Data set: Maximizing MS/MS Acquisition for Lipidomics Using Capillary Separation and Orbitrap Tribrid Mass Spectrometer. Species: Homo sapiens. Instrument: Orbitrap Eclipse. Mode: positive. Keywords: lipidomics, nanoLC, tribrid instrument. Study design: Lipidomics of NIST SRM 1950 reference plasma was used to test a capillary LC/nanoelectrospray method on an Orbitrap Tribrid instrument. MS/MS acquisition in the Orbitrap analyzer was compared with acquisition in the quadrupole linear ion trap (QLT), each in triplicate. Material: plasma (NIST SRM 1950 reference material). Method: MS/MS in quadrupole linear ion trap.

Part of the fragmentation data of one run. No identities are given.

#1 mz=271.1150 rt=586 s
253.216 100
213.198 78
211.091 32
197.072 71
171.102 34
169.089 31
161.111 19
159.155 40
157.047 30
147.009 19
145.068 34
142.061 31
133.142 26
131.078 22
123.001 28
121.088 20
107.120 21
104.999 20
97.114 22
95.073 28
81.077 33
57.020 25

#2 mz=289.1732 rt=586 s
272.257 10
242.273 5
227.181 5
202.099 9
169.052 16
168.037 100
167.052 7
166.051 8
149.068 7
148.097 9
145.060 6
143.086 7
127.093 7
123.029 13
120.991 7
105.055 9
102.078 5
101.032 5
99.063 5
95.062 5
85.072 8
80.997 9

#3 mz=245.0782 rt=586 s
227.108 98
217.021 35
202.095 37
199.044 28
185.138 23
181.230 33
171.065 29
162.920 30
160.985 24
144.997 100
126.046 38
122.963 22
109.142 21
102.108 24
99.113 39
97.034 25
95.116 28
84.111 99
83.019 40
81.041 20
56.970 27
54.952 44

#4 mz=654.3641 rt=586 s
583.366 40
568.030 25
567.368 24
554.406 33
485.353 38
453.699 36
453.009 26
367.204 27
346.036 26
325.766 35
284.766 29
284.151 30
258.057 49
202.083 98
140.124 100
133.038 25
123.137 93
119.040 41
113.073 29
97.089 38
84.079 26
81.083 25

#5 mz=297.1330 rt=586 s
284.221 16
282.014 15
280.183 71
228.059 30
227.033 20
225.117 12
216.127 49
167.108 35
166.136 15
134.059 100
133.075 89
123.115 37
121.112 13
114.996 12
111.099 19
109.051 25
99.081 27
95.022 22
85.045 14
84.000 23
83.011 20
81.106 26

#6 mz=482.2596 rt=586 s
464.292 69
447.122 89
391.080 67
216.085 26
202.231 38
184.109 62
143.009 37
142.135 41
129.095 26
124.950 25
122.998 100
119.068 42
115.120 40
113.025 43
109.085 29
102.030 48
100.999 45
99.077 54
97.055 74
95.018 31
84.957 31
81.072 40

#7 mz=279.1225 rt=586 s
261.057 4
221.053 2
218.882 2
165.014 3
148.987 100
135.103 3
133.052 3
123.131 2
121.063 3
109.092 3
107.076 2
97.104 2
95.117 3
87.064 6
83.090 3
80.892 4
69.087 3
61.007 3
58.985 4
57.016 15

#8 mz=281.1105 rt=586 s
266.967 39
263.106 31
221.081 21
165.001 100
163.998 54
162.930 75
149.090 27
135.017 50
133.055 21
123.071 50
117.016 89
114.962 23
111.120 22
109.090 23
107.122 39
95.069 32
91.013 27
83.040 19
80.989 37
73.064 27
68.996 27
56.960 35

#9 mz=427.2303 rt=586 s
427.233 14
416.252 3
409.089 4
391.681 4
355.994 7
250.228 10
216.124 20
203.096 100
202.092 18
185.099 26
184.123 8
167.101 3
158.996 4
149.121 4
143.081 9
139.105 30
123.140 16
121.113 12
97.122 3
81.041 8
57.978 3
56.972 10

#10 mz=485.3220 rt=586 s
485.318 100
467.183 3
385.152 14
367.173 2
337.094 2
324.123 2
302.243 8
285.238 8
284.699 4
284.245 11
283.841 3
246.115 2
216.182 5
202.041 28
184.169 35
168.102 3
144.980 3
143.031 2
123.089 18
102.137 22
84.114 5
80.984 3

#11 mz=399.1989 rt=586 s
381.212 17
334.838 22
265.137 21
254.017 25
246.162 33
213.030 100
202.097 84
199.074 42
193.182 39
184.128 42
145.040 17
143.104 36
129.033 17
123.152 97
111.068 20
102.079 69
101.134 21
85.062 19
84.029 23
83.071 19
81.068 29
56.911 27

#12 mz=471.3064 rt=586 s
445.882 5
372.263 16
302.292 6
284.141 8
258.160 97
242.089 5
216.081 100
202.106 9
201.033 6
176.136 5
159.059 6
133.052 7
124.074 7
123.160 46
119.096 14
103.095 10
102.025 42
100.953 10
99.010 5
97.056 6
83.987 8
81.075 7

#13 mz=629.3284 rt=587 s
529.336 27
429.342 7
429.022 13
415.171 7
385.234 12
371.296 87
328.196 29
324.316 12
312.213 7
286.294 13
284.204 9
260.006 100
246.168 31
216.095 15
202.995 6
202.110 27
184.179 27
166.067 9
123.111 61
121.044 6
83.972 11
81.078 9

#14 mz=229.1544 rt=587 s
176.169 25
134.131 17
123.043 17
114.103 17
110.121 43
109.086 59
108.086 23
100.103 100
98.002 20
97.012 22
96.070 76
95.115 99
85.005 17
84.025 27
83.106 47
81.101 48
70.010 18
69.059 45
68.039 23
67.009 50
55.985 20
54.927 60

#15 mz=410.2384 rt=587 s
392.268 49
229.970 34
228.920 29
202.073 41
143.093 53
137.040 27
131.105 36
125.113 38
123.124 100
115.068 35
113.049 50
109.106 40
102.039 27
101.024 51
99.016 72
97.103 89
86.049 54
85.025 38
81.080 41
69.051 27
58.904 27
56.968 36

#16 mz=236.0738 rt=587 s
221.185 14
219.008 100
218.182 37
207.917 25
194.102 12
180.018 53
179.071 22
171.087 13
162.023 12
140.980 64
135.102 10
134.158 10
133.121 18
123.108 10
105.076 18
104.017 21
95.071 66
76.895 15
58.961 9
57.984 25
56.957 78
55.913 21

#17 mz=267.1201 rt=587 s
249.170 76
225.093 37
221.081 28
209.119 35
207.172 27
179.074 32
165.031 30
148.997 44
147.093 32
135.050 31
133.141 95
123.072 79
121.016 38
119.079 33
109.073 49
99.071 44
97.086 27
95.050 46
84.993 30
83.069 29
80.997 49
56.966 100

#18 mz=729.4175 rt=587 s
683.309 13
673.513 11
529.359 12
515.413 95
428.055 14
371.324 16
360.109 35
346.205 11
317.939 14
314.238 16
301.265 21
298.312 13
285.139 18
284.260 14
216.150 100
202.073 26
166.083 11
159.076 16
123.073 72
101.943 12
100.025 17
95.119 12

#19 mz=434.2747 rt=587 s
416.242 36
399.155 23
291.148 89
284.186 24
245.113 15
234.103 100
216.112 24
202.055 30
184.090 37
177.053 35
159.018 13
133.029 19
123.128 80
121.036 18
119.049 26
112.976 14
111.083 13
102.074 13
99.113 24
97.041 27
83.982 22
80.995 14

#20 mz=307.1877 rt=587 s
289.226 100
271.259 37
261.167 35
249.132 49
247.124 49
229.206 30
219.096 34
213.132 40
202.086 30
189.084 37
179.044 34
177.185 40
165.000 51
163.082 36
149.127 32
145.054 44
123.043 74
121.051 97
109.032 39
107.047 41
81.080 47
57.039 31

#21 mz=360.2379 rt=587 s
260.120 37
216.097 59
202.050 44
184.116 22
176.163 17
163.025 55
159.041 71
145.050 30
143.141 31
141.991 19
132.996 31
124.128 15
123.125 100
115.129 30
101.054 25
100.134 27
99.057 60
88.020 15
84.994 39
84.100 26
83.024 19
81.108 30

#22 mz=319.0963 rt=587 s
301.144 15
273.289 5
259.235 6
241.132 4
225.081 78
202.995 6
202.081 7
173.048 4
165.028 7
149.050 7
145.113 5
135.094 6
133.075 5
123.133 8
121.099 100
109.020 6
105.000 5
99.031 17
94.966 5
91.022 4
84.089 4
80.970 7

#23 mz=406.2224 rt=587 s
406.217 100
346.057 7
223.150 8
212.148 6
210.074 6
206.993 17
202.229 17
163.103 7
149.041 6
143.036 9
134.982 17
123.115 21
113.063 9
111.035 7
101.094 7
99.043 11
97.128 9
95.120 8
93.059 6
84.057 10
81.054 8
73.046 8

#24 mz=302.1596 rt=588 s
284.157 12
267.207 4
213.072 8
202.098 36
201.051 13
170.032 5
162.025 11
145.027 7
123.067 53
114.969 4
102.065 100
99.085 43
95.095 5
85.043 18
83.946 5
81.099 12
69.044 5
66.959 5
61.970 6
57.974 8
56.890 6
54.964 4

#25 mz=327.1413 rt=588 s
309.183 12
267.190 10
251.039 13
233.099 17
228.988 6
202.125 9
197.059 7
174.969 13
165.006 7
163.973 8
162.931 13
136.988 6
123.104 21
121.016 11
100.105 11
98.983 100
95.039 20
85.044 8
84.055 6
81.056 7
67.088 12
56.968 8

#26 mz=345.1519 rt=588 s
327.118 17
309.183 8
285.112 10
284.190 9
271.141 12
222.050 27
204.010 8
202.098 27
200.998 100
197.151 20
184.207 13
165.109 11
145.093 12
143.123 9
139.043 9
137.107 10
123.088 46
109.046 8
102.067 35
95.091 11
84.065 12
81.042 11

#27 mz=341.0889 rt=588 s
324.922 19
323.133 17
295.233 6
281.119 8
267.125 7
193.194 12
181.146 6
177.030 100
165.054 11
137.056 9
133.127 22
122.984 16
121.132 8
114.067 8
113.079 7
99.110 47
91.129 64
84.956 8
81.057 10
72.964 67
57.974 10
54.988 6

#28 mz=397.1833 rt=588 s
379.221 28
361.255 47
351.239 30
337.155 31
323.269 21
281.072 24
265.061 28
237.112 26
223.009 34
210.100 31
209.115 78
177.194 21
149.023 23
125.049 24
123.087 100
121.063 43
119.088 26
113.037 23
101.029 24
98.968 39
97.107 39
80.992 41

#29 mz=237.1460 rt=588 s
219.058 67
209.056 33
191.063 66
181.095 61
179.031 100
177.104 63
173.050 46
163.021 71
161.071 38
148.969 52
137.090 42
135.048 54
125.089 40
123.079 56
121.001 64
111.146 47
109.087 60
105.082 35
95.023 84
81.040 45
58.960 44
56.910 79

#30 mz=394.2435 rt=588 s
394.243 100
376.161 18
359.215 9
284.842 13
216.096 13
209.150 45
202.149 30
184.045 12
142.979 11
131.077 9
123.105 49
115.064 11
113.092 12
102.046 29
101.008 13
99.104 21
97.091 18
95.052 14
85.024 11
84.120 12
81.020 15
68.883 13

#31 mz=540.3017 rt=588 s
522.352 38
469.352 50
439.448 33
340.350 32
300.974 31
216.103 32
202.023 71
184.092 65
168.139 29
149.029 29
128.983 31
123.069 90
114.999 45
113.950 57
113.064 51
109.024 29
102.007 67
101.082 100
99.017 64
85.120 29
80.900 45
73.036 43

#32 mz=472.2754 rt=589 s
455.200 5
454.060 6
372.294 14
334.777 6
258.174 100
216.213 93
215.865 11
202.096 8
201.039 6
176.054 6
159.119 10
133.061 12
124.096 5
119.100 19
115.077 6
111.009 6
103.100 9
102.137 40
100.935 8
99.028 5
83.983 9
81.027 7

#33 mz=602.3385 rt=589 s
584.458 75
584.002 29
583.298 35
510.514 30
354.187 27
327.278 25
215.942 59
202.013 50
183.990 36
165.014 35
147.042 22
136.934 24
130.934 28
123.034 100
113.065 41
109.058 43
101.011 53
98.934 55
95.099 24
84.947 30
83.017 23
80.988 42

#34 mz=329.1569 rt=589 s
311.204 12
268.969 7
255.149 38
240.001 12
222.115 14
216.122 7
202.057 9
197.172 17
195.095 13
182.968 17
181.194 10
175.095 14
165.092 10
145.054 8
143.131 8
137.119 17
122.961 30
121.093 9
102.114 8
98.928 100
94.979 9
81.057 8

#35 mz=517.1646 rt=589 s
499.185 100
464.238 9
457.136 12
441.206 36
385.204 12
329.286 11
327.082 10
317.131 19
269.053 10
257.093 11
239.025 31
237.128 11
225.089 27
221.085 18
202.098 14
197.146 13
180.945 13
137.011 16
123.121 55
121.031 37
102.099 22
84.068 11

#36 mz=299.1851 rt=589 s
281.109 100
195.118 4
165.038 19
164.032 5
162.959 7
135.053 7
133.167 2
123.162 2
117.035 10
111.067 3
107.065 4
85.096 3
82.996 2
68.987 6
67.004 2
56.980 3

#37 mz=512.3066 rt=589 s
494.266 9
459.364 4
334.689 8
298.300 4
284.749 9
250.075 4
216.049 4
202.132 8
184.037 100
144.044 4
124.920 4
123.110 20
119.062 5
113.018 6
111.068 4
104.083 30
102.070 6
101.081 28
96.988 10
95.079 6
86.113 5
81.008 5

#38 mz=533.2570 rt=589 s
485.369 22
432.808 26
426.327 28
325.757 38
299.055 49
294.992 21
285.080 44
271.065 21
255.141 25
239.022 100
225.018 81
221.114 85
216.101 50
202.119 52
197.036 24
184.130 23
166.951 23
149.046 24
137.027 27
123.005 89
102.087 51
84.036 24

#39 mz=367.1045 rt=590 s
349.277 12
321.221 6
307.154 7
243.989 74
243.212 5
226.036 40
203.004 100
202.105 13
200.895 5
195.082 5
193.106 7
165.077 5
159.093 5
145.052 7
143.138 13
123.017 22
102.079 6
84.959 13
84.018 6
81.052 10
59.001 22
56.920 6

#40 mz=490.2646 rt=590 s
473.069 32
427.397 22
370.661 24
327.057 21
284.093 25
246.106 35
217.081 20
216.151 46
215.242 26
213.098 24
202.100 53
184.077 25
151.100 22
144.931 24
143.137 20
133.019 34
123.125 100
119.048 79
102.124 36
99.045 77
95.074 27
83.059 20

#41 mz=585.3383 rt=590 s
538.226 5
485.301 7
416.280 4
397.157 4
385.222 11
371.275 71
324.294 10
301.929 3
298.068 5
284.233 17
242.169 3
217.070 3
216.159 100
202.154 26
184.114 16
176.149 3
166.096 3
159.082 4
123.113 37
115.046 3
102.056 18
80.992 6

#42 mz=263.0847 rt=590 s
245.212 10
221.055 100
217.092 4
205.254 4
202.887 4
189.084 4
165.003 9
164.047 25
163.028 17
148.995 4
145.058 3
134.979 4
133.096 7
122.994 6
121.040 3
119.128 7
109.046 4
95.010 4
83.023 4
81.065 8
69.074 3
56.952 4

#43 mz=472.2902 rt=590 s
454.295 8
445.774 26
372.203 12
340.351 6
302.089 10
285.326 5
284.130 10
258.164 100
216.102 95
202.103 12
176.064 7
159.026 8
132.962 12
124.079 5
123.110 47
119.121 26
102.999 10
102.074 45
100.968 10
99.032 6
84.079 9
81.104 8

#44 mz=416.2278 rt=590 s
346.111 6
344.908 4
284.269 12
228.235 3
216.099 100
202.089 61
176.040 8
158.980 9
145.100 7
142.981 9
140.033 4
123.103 44
120.088 50
119.153 77
111.020 6
100.047 4
98.956 4
91.004 4
84.075 7
83.032 4
80.978 5
73.024 4

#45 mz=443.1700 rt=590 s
425.226 12
355.036 16
299.261 15
285.097 15
239.090 85
237.151 16
221.067 56
201.938 10
167.013 21
162.966 14
156.069 11
149.009 34
147.061 16
133.070 100
123.039 45
121.084 11
119.007 38
102.037 18
80.985 15
74.019 13
73.062 12
69.018 10

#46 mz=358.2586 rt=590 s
277.186 2
269.094 14
258.214 8
225.068 5
144.039 2
123.124 4
102.061 4
99.027 100
81.054 3
57.048 4
54.989 5

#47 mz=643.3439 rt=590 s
625.314 10
582.954 6
548.642 5
543.322 6
511.277 7
455.199 10
429.213 79
382.343 13
342.224 14
298.171 8
295.056 5
286.207 5
284.994 8
260.053 17
216.169 100
202.074 9
184.109 9
158.990 7
123.059 36
115.090 5
84.099 8
81.021 7

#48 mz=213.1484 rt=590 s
195.098 10
170.953 9
157.069 15
150.932 13
149.042 19
147.073 36
141.162 9
135.099 9
133.066 11
131.040 100
121.064 22
111.099 10
109.110 9
107.124 9
104.030 8
99.057 10
95.101 14
83.078 12
81.056 12
69.065 27
57.013 14
54.958 16

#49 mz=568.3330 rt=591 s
550.241 21
486.310 100
485.435 21
468.244 29
384.742 16
354.129 18
324.283 25
285.068 55
216.051 19
202.072 51
184.089 32
167.986 18
167.168 21
165.913 17
123.123 67
112.995 17
111.152 23
109.047 19
102.078 22
99.064 38
96.978 48
84.014 26

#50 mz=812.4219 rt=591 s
794.458 10
784.086 14
753.628 9
598.400 100
558.271 19
511.210 13
464.234 29
429.093 11
382.187 8
377.047 8
324.166 8
298.153 8
285.054 18
242.182 13
216.176 89
209.040 8
202.207 9
184.094 17
153.093 9
123.155 45
119.116 19
83.991 8

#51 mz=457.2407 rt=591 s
439.154 28
407.286 24
383.081 21
328.212 18
325.200 18
285.328 17
284.261 21
257.183 22
202.098 27
200.140 21
181.016 23
179.025 18
165.033 17
143.026 17
137.049 31
133.022 35
124.091 17
123.129 100
120.982 19
119.141 48
102.101 62
86.114 21

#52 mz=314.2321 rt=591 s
255.083 17
226.027 6
225.076 87
182.058 15
153.000 8
150.052 39
149.051 46
144.096 7
135.109 6
123.114 20
100.052 15
99.032 14
92.056 65
90.991 100
85.048 92
83.034 16
81.077 50
79.022 6
69.017 9
60.005 11
57.021 8
54.951 83

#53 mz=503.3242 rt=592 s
485.211 21
467.350 100
440.275 23
437.365 12
415.261 13
409.151 29
299.145 14
298.726 10
216.165 12
202.025 21
184.004 15
181.084 10
168.078 19
166.977 10
149.092 12
136.063 14
133.084 14
121.039 45
102.073 13
100.051 15
86.080 69
81.002 10

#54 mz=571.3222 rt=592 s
553.306 6
485.358 8
476.765 8
464.378 11
397.314 6
371.253 100
357.025 6
331.244 9
324.277 7
323.963 10
307.006 6
298.245 9
284.326 10
216.125 7
202.081 63
184.045 8
133.027 7
124.143 6
123.079 56
115.033 6
84.054 8
81.024 8

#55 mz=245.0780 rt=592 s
228.181 23
218.126 12
211.194 13
189.135 16
164.058 11
161.882 29
146.048 16
145.051 19
129.083 13
115.089 100
106.140 15
102.057 32
101.013 28
99.119 32
97.072 20
88.027 12
85.067 17
84.075 31
83.055 12
72.934 13
69.068 60
55.008 20

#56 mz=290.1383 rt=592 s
272.087 18
255.250 18
228.116 6
202.159 19
169.082 14
168.050 100
150.058 8
149.023 7
148.080 8
144.937 10
123.159 19
121.045 9
109.113 9
104.963 16
101.967 16
99.029 15
97.114 6
95.017 7
84.085 6
82.100 6
81.062 10
57.050 6

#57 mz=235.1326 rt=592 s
217.137 14
207.205 7
193.092 12
189.105 12
179.071 88
177.123 9
175.031 11
165.032 14
161.065 10
147.055 9
135.106 6
133.075 7
123.056 13
121.038 6
119.091 8
109.066 8
107.037 7
102.099 10
95.069 9
86.020 6
81.066 6
56.974 100

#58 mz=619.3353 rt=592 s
601.361 15
583.350 35
539.127 13
527.242 13
485.429 16
468.804 22
419.264 100
383.170 29
370.925 14
361.013 12
284.711 11
204.855 12
202.133 91
196.961 10
184.058 26
137.118 16
136.008 28
123.160 79
102.088 11
100.115 14
81.004 14
67.004 13

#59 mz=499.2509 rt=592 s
481.512 15
392.336 26
367.208 14
324.241 17
309.108 16
298.245 40
285.163 62
242.281 14
237.084 15
216.099 90
202.108 62
195.051 17
184.083 26
181.163 14
137.114 13
133.096 20
124.043 15
122.992 100
121.128 16
102.064 59
84.093 31
81.093 23

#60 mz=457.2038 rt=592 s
371.312 37
357.239 17
335.394 28
327.148 16
285.163 20
284.699 32
284.160 20
257.186 35
246.120 18
202.139 48
200.237 30
193.024 16
179.112 19
145.025 17
137.036 35
135.118 18
133.020 44
123.109 100
121.122 26
119.051 37
102.068 59
81.018 19

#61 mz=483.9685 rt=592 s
466.071 29
450.426 34
417.306 30
384.746 20
342.162 20
335.342 32
297.968 18
285.292 37
284.271 39
255.135 16
228.174 28
202.036 98
193.226 18
191.008 15
184.156 40
145.011 21
124.023 21
123.135 100
102.119 45
98.920 24
96.999 23
80.946 22

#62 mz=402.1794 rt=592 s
383.180 53
341.199 34
327.353 19
326.918 20
313.167 32
271.039 34
267.053 18
254.959 22
239.155 19
237.155 24
215.029 22
211.100 42
201.026 31
197.129 48
180.915 20
179.020 32
165.052 30
137.049 54
125.092 23
122.998 100
120.982 31
97.114 18

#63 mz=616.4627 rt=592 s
598.284 58
439.870 29
402.399 34
371.265 29
258.171 24
236.097 23
233.143 37
216.143 43
183.939 33
175.035 72
166.105 29
158.940 22
133.068 23
123.106 92
117.105 100
114.987 40
102.083 34
99.052 27
96.994 22
95.057 32
86.968 22
84.050 27
